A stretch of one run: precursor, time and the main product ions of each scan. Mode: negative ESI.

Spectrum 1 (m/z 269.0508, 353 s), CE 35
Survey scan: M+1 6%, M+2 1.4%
{(89.047 100.0)}

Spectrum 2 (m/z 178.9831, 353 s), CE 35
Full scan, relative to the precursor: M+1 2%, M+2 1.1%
{(86.946 4.0) | (89.053 100.0) | (116.934 3.4) | (143.071 4.6) | (159.005 3.5) | (161.039 29.7)}

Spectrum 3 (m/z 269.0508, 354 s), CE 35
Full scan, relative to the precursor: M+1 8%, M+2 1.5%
{(89.044 100.0) | (195.112 4.3)}

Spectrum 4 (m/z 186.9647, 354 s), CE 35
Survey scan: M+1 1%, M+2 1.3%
{(88.971 100.0)}

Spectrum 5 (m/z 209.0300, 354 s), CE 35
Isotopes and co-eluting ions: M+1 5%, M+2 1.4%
{(85.001 53.2) | (147.109 6.8) | (190.962 100.0)}

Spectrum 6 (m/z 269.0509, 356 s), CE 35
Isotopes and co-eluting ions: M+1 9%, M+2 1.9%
{(88.982 100.0) | (195.077 10.0)}

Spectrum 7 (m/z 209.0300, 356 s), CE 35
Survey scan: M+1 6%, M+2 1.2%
{(85.053 54.5) | (147.020 7.2) | (190.979 100.0)}

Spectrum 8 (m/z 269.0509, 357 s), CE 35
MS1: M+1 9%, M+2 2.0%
{(88.987 100.0) | (195.080 11.5)}

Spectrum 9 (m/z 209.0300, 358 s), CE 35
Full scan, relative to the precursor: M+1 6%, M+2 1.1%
{(85.010 46.9) | (147.069 6.3) | (190.964 100.0)}

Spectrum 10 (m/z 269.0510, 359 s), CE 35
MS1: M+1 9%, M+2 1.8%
{(89.054 100.0) | (195.094 5.2)}

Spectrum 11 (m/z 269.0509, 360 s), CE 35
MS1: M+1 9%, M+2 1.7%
{(88.976 100.0) | (195.044 4.0)}

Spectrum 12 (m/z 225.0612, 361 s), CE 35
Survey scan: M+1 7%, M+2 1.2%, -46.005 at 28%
{(178.943 100.0)}

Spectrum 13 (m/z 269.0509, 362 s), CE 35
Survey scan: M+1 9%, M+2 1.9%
{(88.963 100.0)}

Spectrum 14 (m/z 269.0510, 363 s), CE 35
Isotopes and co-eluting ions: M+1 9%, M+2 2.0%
{(88.952 100.0)}

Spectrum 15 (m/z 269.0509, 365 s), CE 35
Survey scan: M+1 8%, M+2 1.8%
{(88.975 100.0)}

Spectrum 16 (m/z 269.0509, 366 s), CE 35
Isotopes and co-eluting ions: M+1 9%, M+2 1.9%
{(88.969 100.0)}

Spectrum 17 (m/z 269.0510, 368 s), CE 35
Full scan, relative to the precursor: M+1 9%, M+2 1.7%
{(88.974 100.0)}

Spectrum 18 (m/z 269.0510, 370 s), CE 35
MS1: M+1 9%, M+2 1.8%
{(88.970 100.0)}

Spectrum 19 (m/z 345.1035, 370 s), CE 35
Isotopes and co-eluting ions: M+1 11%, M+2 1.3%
{(165.001 100.0) | (256.929 4.2)}

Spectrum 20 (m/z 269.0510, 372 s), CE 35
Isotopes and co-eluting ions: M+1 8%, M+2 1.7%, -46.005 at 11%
{(88.964 100.0)}

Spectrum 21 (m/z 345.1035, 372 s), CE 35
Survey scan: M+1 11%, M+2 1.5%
{(165.023 100.0) | (256.939 5.8)}

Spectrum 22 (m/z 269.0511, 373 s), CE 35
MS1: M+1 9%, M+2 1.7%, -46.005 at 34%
{(88.943 100.0)}

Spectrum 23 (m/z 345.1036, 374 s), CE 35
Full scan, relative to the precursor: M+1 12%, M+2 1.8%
{(165.044 100.0) | (256.933 8.6)}

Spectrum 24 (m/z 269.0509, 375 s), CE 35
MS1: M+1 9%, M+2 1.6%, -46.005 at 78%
{(88.974 100.0)}

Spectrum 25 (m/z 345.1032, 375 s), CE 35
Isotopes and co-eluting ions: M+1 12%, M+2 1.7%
{(135.082 4.7) | (165.033 100.0) | (256.942 13.8)}

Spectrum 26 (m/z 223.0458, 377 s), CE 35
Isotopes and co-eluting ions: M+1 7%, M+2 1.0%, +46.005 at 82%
{(125.070 27.2) | (143.072 10.2) | (147.089 8.8) | (205.038 100.0)}

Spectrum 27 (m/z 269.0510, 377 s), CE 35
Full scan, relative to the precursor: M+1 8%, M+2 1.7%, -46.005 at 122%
{(88.969 100.0)}

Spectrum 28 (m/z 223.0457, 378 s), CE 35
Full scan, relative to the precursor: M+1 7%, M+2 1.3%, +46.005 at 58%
{(125.015 25.7) | (143.091 9.1) | (147.135 8.2) | (205.027 100.0)}

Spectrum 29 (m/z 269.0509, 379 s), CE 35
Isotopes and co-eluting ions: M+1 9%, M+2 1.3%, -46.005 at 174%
{(88.977 100.0) | (179.117 6.2)}

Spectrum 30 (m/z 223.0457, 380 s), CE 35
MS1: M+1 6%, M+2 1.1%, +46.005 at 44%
{(125.026 23.3) | (143.005 8.2) | (147.076 7.8) | (205.020 100.0)}

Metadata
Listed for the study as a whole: Jatropha curcas, blank sample
Acquired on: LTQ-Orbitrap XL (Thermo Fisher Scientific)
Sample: dev stage: stage 4; tissue: fruit; organism: Jatropha curcas; isolate: KDRI2022_SE15_JC0004
Project: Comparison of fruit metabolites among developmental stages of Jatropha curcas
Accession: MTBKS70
